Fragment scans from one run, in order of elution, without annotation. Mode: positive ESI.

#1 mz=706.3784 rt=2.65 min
345.1737	999
226.1220	594
199.1398	356
248.1247	351
328.1480	311
198.1274	276
136.0777	266
346.1773	264
231.1008	245
136.0634	197
327.1662	182
508.2476	160
227.1106	152
230.1039	147
171.1497	124
233.1243	122
115.0882	120
279.0967	114

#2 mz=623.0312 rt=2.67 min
540.0081	999
623.0318	902
477.9904	421
558.0182	328
475.9958	244
393.9694	209
455.9858	196
413.9781	177
415.9713	155
541.0093	118
351.9599	106
331.9540	98
457.9792	62
289.9402	61
287.9493	57
373.9710	55
349.9619	51
478.9891	45

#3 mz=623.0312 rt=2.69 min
540.0055	999
623.0330	925
477.9897	439
558.0173	319
475.9960	281
393.9716	222
455.9876	215
415.9711	155
331.9551	128
541.0073	106
413.9766	105
289.9457	96
351.9567	94
353.9538	65
457.9840	63
478.9938	57
395.9607	54
373.9626	52

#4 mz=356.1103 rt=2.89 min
234.1487	999
206.1574	193
136.0753	181
320.0919	172
191.1108	153
148.0052	122
163.1074	109
213.0905	92
292.1020	89
192.1369	75
192.1140	69
212.1026	62
206.1302	57
293.1055	56
135.1161	56
235.1536	51
184.0755	49
120.0869	48

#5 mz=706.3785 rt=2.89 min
345.1767	999
226.1161	845
199.1470	329
508.2374	269
230.1172	237
231.0996	236
171.1514	194
227.1229	191
346.1795	185
136.0744	180
328.1535	166
327.1629	163
198.1277	125
248.1274	95
233.1381	88
378.1012	78
241.1225	78
230.0813	74

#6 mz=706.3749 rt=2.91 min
345.1763	999
226.1176	808
508.2372	388
230.1159	260
346.1735	238
171.1500	229
136.0633	220
248.1212	217
199.1444	213
328.1522	199
136.0813	193
199.1154	182
198.1284	163
327.1669	158
231.0954	151
227.1233	99
261.1254	90
362.2053	87

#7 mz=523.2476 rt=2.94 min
354.2419	999
523.2452	487
355.2483	322
398.2289	181
352.2257	103
336.2267	66
356.2486	63
353.2329	63
258.1518	52
246.1358	52
399.2328	51
505.2214	50
507.2457	44
380.2050	39
226.1237	36
334.2210	35
203.1022	31
107.0700	25

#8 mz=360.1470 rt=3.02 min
189.1289	999
207.1380	915
135.0826	768
179.1446	748
137.0605	649
235.1335	581
109.0667	562
179.0695	505
126.0240	459
147.0788	420
119.0868	358
217.1214	351
151.0774	338
234.1494	327
123.0822	326
171.1190	268
133.1032	255
157.1030	252

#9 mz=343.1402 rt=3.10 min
137.0462	999
336.0788	200
151.1124	133
179.1065	90
138.0447	80
327.0805	60
123.0815	59
168.0829	58
107.0868	55
199.9874	51
293.0285	51
136.0690	51
220.1465	48
137.0946	47
119.0836	46
183.1151	45
300.0403	45
201.1282	44

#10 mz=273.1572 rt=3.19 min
175.1214	999
246.1582	601
159.0755	310
229.1328	295
158.0927	220
114.0643	194
116.0731	190
227.1119	165
257.1538	152
141.0660	133
185.1297	133
187.1080	123
129.1056	109
186.1273	106
211.1203	105
176.1239	98
157.1346	95
140.0741	91

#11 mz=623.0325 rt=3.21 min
540.0033	999
623.0324	998
477.9911	433
558.0195	404
393.9699	275
475.9935	248
455.9882	219
413.9752	193
331.9553	162
415.9737	144
541.0081	139
289.9453	111
457.9848	90
351.9610	84
290.9298	71
478.9881	70
559.0188	64
333.9488	62

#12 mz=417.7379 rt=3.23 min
171.1494	999
136.0753	995
226.1201	885
248.1631	344
198.1234	334
199.1399	320
129.1027	313
235.1454	287
143.1198	259
359.1907	253
230.1431	235
376.2218	210
233.1332	197
147.1112	192
371.1790	173
168.0798	170
327.1557	163
389.1853	157

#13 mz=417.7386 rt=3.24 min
171.1502	999
226.1201	861
136.0772	838
199.1446	423
248.1550	423
198.1256	292
327.1699	285
359.1964	271
358.2105	265
129.1039	207
261.1241	205
115.0911	202
233.1284	201
227.1214	154
212.1067	154
389.1793	131
328.1763	118
147.1152	115

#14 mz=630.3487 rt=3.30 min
242.1500	999
185.1289	853
315.1246	596
157.1316	581
187.0742	570
159.0796	564
258.1104	383
129.0680	335
428.1969	266
244.0906	265
318.1604	256
155.0837	211
220.1258	198
446.2253	187
203.1483	180
386.1560	178
285.1935	174
383.1919	173

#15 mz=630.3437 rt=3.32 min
242.1523	999
185.1292	583
157.1327	534
244.0895	442
159.0786	424
315.1237	289
187.0723	277
258.1094	248
318.1611	202
203.1418	181
285.1969	171
287.1357	158
428.2197	156
129.0693	143
269.1235	142
243.1589	122
386.1607	120
357.1761	115

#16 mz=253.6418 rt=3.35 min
211.1209	999
212.1257	253
228.1427	227
185.1057	203
175.1140	201
213.1288	156
240.1475	142
129.1031	136
168.1045	132
114.0645	123
193.1015	117
169.1002	111
178.0948	108
152.0759	103
241.0988	97
226.1114	96
112.0866	92
192.0771	92

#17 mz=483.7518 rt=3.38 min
360.1943	999
261.1291	739
233.1312	690
136.0765	635
226.1198	412
459.2649	283
327.1671	254
361.1951	247
169.1340	245
332.2033	239
230.1133	238
328.1500	236
395.2634	197
296.1985	194
198.1301	171
262.1259	165
115.0880	153
310.1358	135

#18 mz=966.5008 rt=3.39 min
345.1772	999
360.1946	679
508.2411	416
261.1288	403
622.3234	374
459.2622	370
346.1772	248
226.1185	230
361.1924	211
623.3297	169
966.4998	155
523.2528	154
509.2474	139
594.3343	125
460.2602	123
431.2697	121
332.1987	120
233.1324	111

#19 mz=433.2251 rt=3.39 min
360.1939	999
244.1286	872
233.1316	844
261.1244	802
136.0763	699
147.0783	527
169.1365	463
227.1051	373
237.1187	307
238.1243	302
361.2036	280
296.1938	228
234.1390	185
262.1284	172
130.0518	171
332.1970	147
213.1635	144
129.1046	143

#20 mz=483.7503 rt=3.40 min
360.1931	999
261.1266	688
233.1301	610
136.0778	492
226.1202	296
230.1142	265
459.2624	202
296.1958	187
213.1628	182
395.2692	179
169.1293	162
332.1990	150
120.0664	149
361.2029	144
328.1447	136
212.1092	133
263.1245	130
327.1646	118

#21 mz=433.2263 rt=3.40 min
360.1967	999
244.1287	840
233.1338	825
261.1259	610
147.0782	563
136.0780	465
227.1069	459
361.1931	366
237.1228	361
192.1030	278
169.1392	252
332.2034	219
238.1282	179
296.1942	164
197.1292	164
268.2002	161
230.0825	159
165.1271	147

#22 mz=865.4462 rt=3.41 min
244.1313	999
360.1951	660
261.1260	527
459.2616	421
407.1869	359
622.3229	295
233.1324	281
245.1326	188
361.1920	154
865.4440	140
395.2679	136
332.1970	135
408.1956	118
523.2575	104
424.1838	102
431.2614	101
233.1051	95
558.3212	91

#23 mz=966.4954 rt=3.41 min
345.1768	999
459.2599	446
261.1315	391
360.1881	385
508.2393	352
622.3295	279
622.2865	230
966.4979	204
226.1195	201
346.1844	152
361.1986	148
389.1864	146
594.3389	142
332.1982	130
509.2486	126
460.2618	106
431.2657	93
328.1570	83

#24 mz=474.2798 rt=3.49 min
185.1665	999
226.1170	745
213.1599	565
248.1662	246
327.1627	237
136.0749	223
184.0703	209
235.1465	188
342.1487	180
455.2662	176
359.1808	166
198.1260	153
345.1674	144
230.1497	137
227.1039	135
263.1344	130
212.1008	129
343.1593	118

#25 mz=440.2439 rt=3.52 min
173.1298	999
129.1032	881
147.1149	396
244.1287	252
201.1233	224
213.0919	218
155.1182	200
130.0867	200
388.2534	175
246.1837	174
144.0678	166
126.0228	145
174.1304	130
184.0736	124
126.0622	122
195.0798	113
209.0972	113
187.1451	113

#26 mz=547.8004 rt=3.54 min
460.2524	999
233.1303	826
335.2380	630
473.2694	622
261.1269	394
360.1924	370
478.2591	312
169.1329	299
461.2519	294
474.2701	292
226.1212	273
248.1579	254
136.0763	196
336.2363	162
296.1943	145
327.1628	129
234.1283	124
353.2446	117

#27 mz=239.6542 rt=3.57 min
120.0814	999
130.0852	267
164.0832	147
114.0623	133
147.1107	130
238.1455	118
162.0623	104
126.0226	94
110.0772	93
238.0946	92
162.1050	89
109.1020	88
156.0728	88
125.0828	87
150.0692	85
182.1248	82
95.0591	81
195.0989	78

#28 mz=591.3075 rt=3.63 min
591.3040	999
466.2957	276
213.1625	258
114.0682	219
235.1521	155
184.0705	151
467.2935	147
185.1652	105
212.1042	103
279.1416	101
530.2628	95
213.1099	93
187.0984	92
138.0667	91
242.1049	90
211.1470	86
201.1201	85
217.1121	85

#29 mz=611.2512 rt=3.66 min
204.1261	999
205.1285	259
586.2297	165
495.1983	150
382.2060	133
242.1542	109
157.1343	78
185.1293	73
568.2340	71
184.0638	70
568.1866	65
428.2157	62
587.2406	60
496.2000	58
300.1539	55
242.1041	47
342.1397	47
609.2543	46

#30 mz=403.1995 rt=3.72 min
137.0473	999
152.0726	378
319.1014	160
207.1433	158
110.0750	127
388.1102	105
207.1130	88
182.1358	83
197.1350	80
194.0796	78
220.1386	76
357.1702	74
114.0629	73
129.1009	73
184.0685	72
111.0753	69
217.1220	68
251.1405	67

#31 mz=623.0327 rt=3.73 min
540.0080	999
623.0323	803
477.9898	366
558.0215	323
475.9946	237
455.9873	234
393.9718	205
413.9790	144
541.0065	127
415.9726	118
331.9520	103
351.9589	96
289.9431	84
457.9826	69
478.9885	63
290.9284	61
287.9482	55
349.9691	51

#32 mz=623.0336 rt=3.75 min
540.0062	999
623.0325	940
477.9904	418
558.0175	345
475.9898	222
393.9675	205
455.9871	190
413.9763	173
415.9683	148
541.0066	119
331.9531	101
457.9820	87
351.9618	86
289.9444	86
287.9510	62
125.9930	60
559.0188	54
269.9351	52

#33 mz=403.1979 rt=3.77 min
137.0475	999
207.1411	151
220.1357	109
217.1243	85
114.0672	83
179.1412	77
235.1333	63
165.0862	60
123.0839	60
161.0576	51
138.0492	51
110.0751	47
218.1282	47
151.0772	47
157.1025	47
147.0836	43
143.1223	42
133.0990	40

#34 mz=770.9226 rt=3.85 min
462.2657	999
480.2760	433
498.2872	288
463.2704	260
337.2521	155
496.2715	117
478.2621	113
481.2804	104
516.2972	104
514.2834	79
499.2906	70
460.2514	68
464.2682	62
335.2379	39
479.2642	34
338.2555	34
497.2764	30
517.2996	29

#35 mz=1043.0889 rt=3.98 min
538.2799	999
462.2677	799
498.2862	745
480.2761	628
1031.5963	544
516.2993	497
1032.5968	345
539.2830	285
499.2922	246
463.2670	234
481.2787	221
517.3010	172
1033.5905	150
540.2838	100
500.2937	71
520.2734	70
464.2682	68
482.2754	67

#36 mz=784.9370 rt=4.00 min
538.2797	999
462.2656	957
480.2769	353
463.2691	336
539.2836	313
520.2703	256
498.2871	240
337.2514	153
502.2592	125
540.2772	109
413.2686	104
464.2674	88
481.2825	87
499.2838	80
521.2693	77
516.2994	62
484.2485	57
395.2552	45

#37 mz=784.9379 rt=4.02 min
538.2797	999
462.2651	920
480.2745	332
463.2720	307
539.2866	300
520.2709	252
498.2870	198
337.2508	176
502.2569	116
540.2823	99
481.2795	96
413.2673	95
464.2623	74
521.2745	72
516.3023	68
499.2889	63
338.2567	48
484.2557	39

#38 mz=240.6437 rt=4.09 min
126.0231	999
157.1022	231
159.1202	228
145.1012	224
199.1468	203
185.1337	167
147.1200	152
213.1641	151
183.1180	140
195.1187	137
108.0112	132
237.1645	127
128.0208	125
131.0900	120
169.1022	118
209.1290	110
197.1234	107
225.1637	105

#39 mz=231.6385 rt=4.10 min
126.0231	999
169.1048	176
199.1480	173
171.1217	165
213.1644	165
157.1015	152
211.1544	139
201.1650	131
105.0725	121
159.0958	113
108.0124	112
121.1005	91
143.0838	91
117.0741	85
107.0913	84
195.1189	83
197.1253	81
133.1039	78

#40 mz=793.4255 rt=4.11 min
462.2671	999
480.2739	291
463.2693	285
538.2841	209
337.2543	201
498.2899	148
500.2138	85
516.2975	81
481.2770	80
464.2698	80
499.2971	64
539.2654	56
520.2549	50
554.2620	40
518.2296	39
560.2603	37
338.2611	36
500.1594	35

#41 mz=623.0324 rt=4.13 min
540.0057	999
623.0314	810
477.9896	361
558.0158	316
393.9706	233
475.9958	212
455.9876	201
413.9771	160
415.9716	152
331.9543	122
351.9610	95
541.0060	94
457.9842	84
289.9437	79
291.9386	50
373.9659	47
353.9563	45
269.9395	45

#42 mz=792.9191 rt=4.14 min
462.2659	999
463.2673	357
480.2802	322
337.2513	222
538.2823	194
498.2841	150
500.2114	127
481.2861	115
464.2740	86
539.2839	74
518.2303	73
516.3019	72
554.2416	66
560.2626	63
338.2648	60
462.1573	47
555.2491	45
520.2633	44

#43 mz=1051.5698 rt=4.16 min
538.2816	999
462.2654	807
498.2878	600
480.2777	549
516.2972	401
539.2831	274
463.2753	220
1031.5986	218
499.2905	212
481.2783	194
1032.6002	152
517.2986	135
463.2317	91
1033.5978	86
500.2861	83
540.2792	82
520.2793	81
464.2680	78

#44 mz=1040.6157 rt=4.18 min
538.2812	999
498.2874	679
480.2779	593
462.2668	565
1031.5969	424
516.2998	392
539.2862	279
1032.5977	258
499.2893	191
481.2827	190
463.2693	159
1033.5967	128
517.3015	101
482.2799	86
540.2796	84
500.2908	74
520.2644	63
518.2996	61

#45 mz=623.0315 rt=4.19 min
540.0049	999
623.0312	925
477.9899	404
558.0184	337
393.9709	241
475.9942	234
455.9870	223
415.9746	154
413.9757	152
331.9530	135
541.0095	116
351.9623	99
289.9447	71
457.9840	65
353.9541	56
291.9398	47
373.9662	46
287.9468	46

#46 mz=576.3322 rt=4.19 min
462.2682	999
337.2542	423
463.2701	265
338.2552	195
319.2487	162
480.2741	135
208.0654	125
209.1336	122
126.0240	107
199.1478	107
213.1649	104
227.1388	97
464.2721	87
464.2470	79
159.1187	74
183.1192	65
227.1830	63
145.1047	62

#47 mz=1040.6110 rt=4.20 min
538.2814	999
498.2877	668
462.2662	592
480.2773	525
516.2997	439
1031.5975	438
539.2845	256
1032.6013	250
463.2738	197
499.2925	188
481.2787	136
1033.6011	132
517.3015	106
540.2848	85
520.2696	70
500.2863	64
464.2692	60
482.2758	57

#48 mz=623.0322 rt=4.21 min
540.0056	999
623.0316	950
477.9893	425
558.0167	333
475.9941	241
393.9693	229
455.9864	212
413.9773	165
331.9522	143
415.9720	139
541.0118	126
351.9615	94
289.9452	80
457.9831	64
478.9839	57
353.9554	55
269.9387	52
290.9283	51

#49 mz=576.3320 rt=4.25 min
462.2691	999
337.2490	486
463.2702	344
208.0642	160
184.0733	145
319.2341	135
338.2517	132
227.1398	131
480.2774	111
213.1646	111
199.1510	96
209.1335	96
159.1142	91
227.1804	87
352.1528	81
126.0217	68
354.1688	57
225.1672	53

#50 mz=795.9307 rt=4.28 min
462.2679	999
538.2834	822
480.2739	384
463.2722	345
539.2806	244
560.2665	218
337.2508	214
520.2697	186
498.2886	173
464.2659	127
499.2922	114
554.2477	99
521.2744	88
502.2632	83
481.2695	78
500.2108	70
516.3058	60
540.2841	57

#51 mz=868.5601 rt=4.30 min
462.2696	999
463.2687	259
480.2807	192
337.2520	167
481.2824	101
498.2786	79
464.2674	69
319.2428	57
337.2156	50
338.2580	49
227.1469	32
354.1902	26
208.0658	26
500.1932	25
320.2418	24
499.2751	24
213.1679	23
480.1711	23

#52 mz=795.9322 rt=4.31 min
462.2679	999
538.2832	712
480.2758	316
463.2751	300
520.2719	215
539.2747	209
337.2514	198
560.2589	155
498.2933	117
481.2880	110
794.4062	107
502.2457	80
540.2847	79
482.2714	75
538.1995	72
464.2602	67
499.2881	65
338.2515	58

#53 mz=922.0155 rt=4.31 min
922.0039	999
462.2675	601
480.2719	212
463.2751	195
337.2561	120
538.2712	114
406.2906	99
498.2730	96
405.1883	76
464.2686	76
554.2366	61
556.2641	61
427.2377	59
560.2682	54
355.2656	53
484.2482	51
481.2807	49
536.2133	49

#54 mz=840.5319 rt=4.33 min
462.2657	999
480.2751	353
337.2527	351
463.2706	337
481.2802	131
498.2821	128
464.2708	126
319.2420	124
554.2471	92
560.2672	82
126.0218	74
208.0647	69
502.2392	68
185.0876	66
516.3043	62
517.2917	59
173.1075	57
464.2317	57

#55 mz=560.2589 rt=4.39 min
560.2631	999
557.3879	143
558.3915	99
337.2520	96
462.2674	63
512.3676	63
319.2441	62
558.3531	62
558.2702	57
558.2337	56
554.2498	55
192.1409	45
147.9986	44
286.1475	44
104.1112	42
251.1716	40
252.1834	40
105.0723	39

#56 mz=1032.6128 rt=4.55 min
464.2819	999
465.2844	293
482.2927	187
417.3342	150
399.3238	128
466.2813	74
500.3020	67
483.2970	60
418.3401	58
400.3276	46
497.2921	40
479.2768	20
339.2656	19
467.2852	19
501.3096	18
498.2957	17
952.6577	17
484.2914	16

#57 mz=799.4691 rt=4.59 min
417.3352	999
399.3247	842
418.3393	310
497.2920	307
400.3283	266
479.2819	171
498.2947	99
533.3149	75
515.3021	71
435.3473	55
480.2860	55
419.3437	47
401.3308	40
499.2947	32
516.3073	27
534.3183	24
381.3167	16
481.2844	15

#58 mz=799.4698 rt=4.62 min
417.3352	999
399.3254	842
418.3383	304
497.2919	297
400.3288	250
479.2813	167
498.2961	94
533.3139	64
515.3039	62
435.3448	50
480.2847	50
419.3423	50
401.3310	38
499.2949	32
516.3075	20
534.3189	18
436.3508	17
481.2830	16

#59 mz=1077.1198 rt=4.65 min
417.3371	999
497.2927	776
555.2955	537
985.6699	494
399.3261	480
475.3367	462
533.3138	438
1007.6526	407
418.3384	283
457.3296	282
479.2837	278
1008.6547	257
498.2963	255
986.6680	229
515.3044	210
550.3423	208
470.3880	196
546.3884	185

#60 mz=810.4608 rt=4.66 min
417.3347	999
475.3404	844
399.3249	822
497.2906	368
457.3297	366
555.2952	314
418.3391	285
400.3276	249
476.3424	222
479.2834	213
458.3370	117
498.2934	117
470.3852	104
556.3035	104
515.3054	78
533.3160	78
419.3436	67
435.3469	65

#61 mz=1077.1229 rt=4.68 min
417.3356	999
497.2939	775
555.2953	615
475.3387	510
1007.6515	466
533.3121	449
399.3262	447
985.6693	396
457.3273	282
986.6719	278
418.3366	271
1008.6544	256
479.2828	252
498.2964	233
515.3049	222
470.3841	193
550.3410	186
435.3466	175

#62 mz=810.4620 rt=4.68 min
417.3364	999
475.3372	831
399.3253	780
457.3285	333
497.2944	297
555.2952	286
418.3361	247
476.3411	235
400.3291	209
479.2828	192
458.3259	107
498.2953	101
556.2976	85
515.2993	75
470.3870	71
435.3430	60
480.2830	57
533.3119	57

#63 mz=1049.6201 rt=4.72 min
498.2878	999
462.2671	880
516.2920	866
480.2775	815
464.2823	765
417.3353	713
497.2957	477
499.2942	400
482.2852	379
517.3002	372
463.2711	311
399.3238	304
500.3007	263
418.3393	255
533.3167	255
481.2697	215
479.2758	190
465.2795	148

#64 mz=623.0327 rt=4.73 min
540.0059	999
623.0306	971
477.9905	426
558.0181	385
475.9938	272
393.9718	249
455.9862	197
413.9755	159
415.9715	148
331.9551	126
541.0083	119
351.9590	81
289.9445	77
457.9843	70
290.9277	54
291.9393	53
373.9621	48
395.9642	48

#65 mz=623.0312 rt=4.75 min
540.0056	999
623.0326	959
477.9884	387
558.0173	326
455.9876	218
393.9703	217
475.9952	207
415.9720	153
331.9546	138
413.9776	127
541.0080	115
351.9602	97
457.9833	71
289.9454	70
478.9851	58
395.9675	52
353.9566	50
559.0160	50

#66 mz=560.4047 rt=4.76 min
560.4049	999
528.3796	948
529.3828	331
510.3709	205
492.3548	157
184.0739	129
475.3415	124
477.3442	118
474.3440	106
530.3878	83
493.3575	68
511.3669	53
114.0658	53
476.3475	53
253.1935	51
478.3408	36
399.3316	25
361.2998	23

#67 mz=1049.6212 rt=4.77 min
462.2656	999
417.3325	444
480.2770	417
463.2652	313
464.2744	269
498.2806	240
399.3209	202
499.2973	166
516.2910	165
481.2769	150
497.2921	149
337.2506	144
482.2840	126
400.3304	115
465.2842	111
418.3362	100
480.2174	90
479.2773	71

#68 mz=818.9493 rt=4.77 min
417.3334	999
399.3265	908
475.3369	712
457.3227	351
418.3448	292
555.2950	256
289.2171	223
476.3402	211
479.2792	195
497.2973	193
400.3327	179
571.2618	158
470.3952	150
498.2959	109
458.3226	96
435.3490	84
556.3052	83
572.2675	69

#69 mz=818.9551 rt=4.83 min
475.3399	999
417.3357	763
457.3253	688
399.3219	589
555.2955	453
476.3397	317
400.3358	304
418.3297	250
497.2965	219
479.2845	206
470.3828	203
556.2915	199
553.2518	149
571.2713	139
571.2327	139
462.2636	133
458.3347	121
577.2766	108

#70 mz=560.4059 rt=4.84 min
528.3778	999
560.4048	678
529.3824	381
510.3677	207
492.3605	177
474.3473	121
475.3393	90
184.0726	87
511.3750	84
493.3603	65
114.0665	58
385.2944	53
476.3428	52
530.3846	48
477.3471	43
253.1990	41
128.0836	33
379.3014	29

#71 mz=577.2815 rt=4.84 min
577.2788	999
251.1800	109
142.9391	94
461.3048	61
148.0047	48
575.2603	48
173.1317	47
119.0893	44
143.0846	36
574.2616	35
365.2705	35
461.2724	34
131.0864	33
476.3494	32
462.2847	31
133.0979	31
199.1418	28
366.2877	27

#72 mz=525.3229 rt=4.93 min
184.0753	999
431.2719	755
159.1188	565
349.2851	513
157.1046	471
137.0511	424
510.2859	424
131.0880	414
183.1185	410
355.2609	395
510.3598	370
353.2437	368
187.1471	345
211.1492	343
121.0994	333
411.2801	330
145.0730	321
199.1499	321

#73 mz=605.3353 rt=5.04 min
471.3463	999
472.3444	333
489.3592	142
253.1965	125
381.3188	103
473.3526	96
255.2117	87
215.1828	73
227.1803	73
547.2468	68
159.1164	64
184.0748	62
471.2451	61
213.1681	59
241.1925	54
490.3458	50
281.2299	45
319.2318	45

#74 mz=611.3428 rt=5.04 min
365.3190	999
383.3287	331
366.3235	195
384.3318	110
255.2078	72
145.0975	60
211.1506	59
571.2516	56
171.1173	54
225.1697	52
253.1928	51
117.0738	50
572.2695	49
609.3278	49
199.1411	47
187.1505	46
159.1154	43
201.1590	43

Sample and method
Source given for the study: animalia
MS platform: maXis
Preparation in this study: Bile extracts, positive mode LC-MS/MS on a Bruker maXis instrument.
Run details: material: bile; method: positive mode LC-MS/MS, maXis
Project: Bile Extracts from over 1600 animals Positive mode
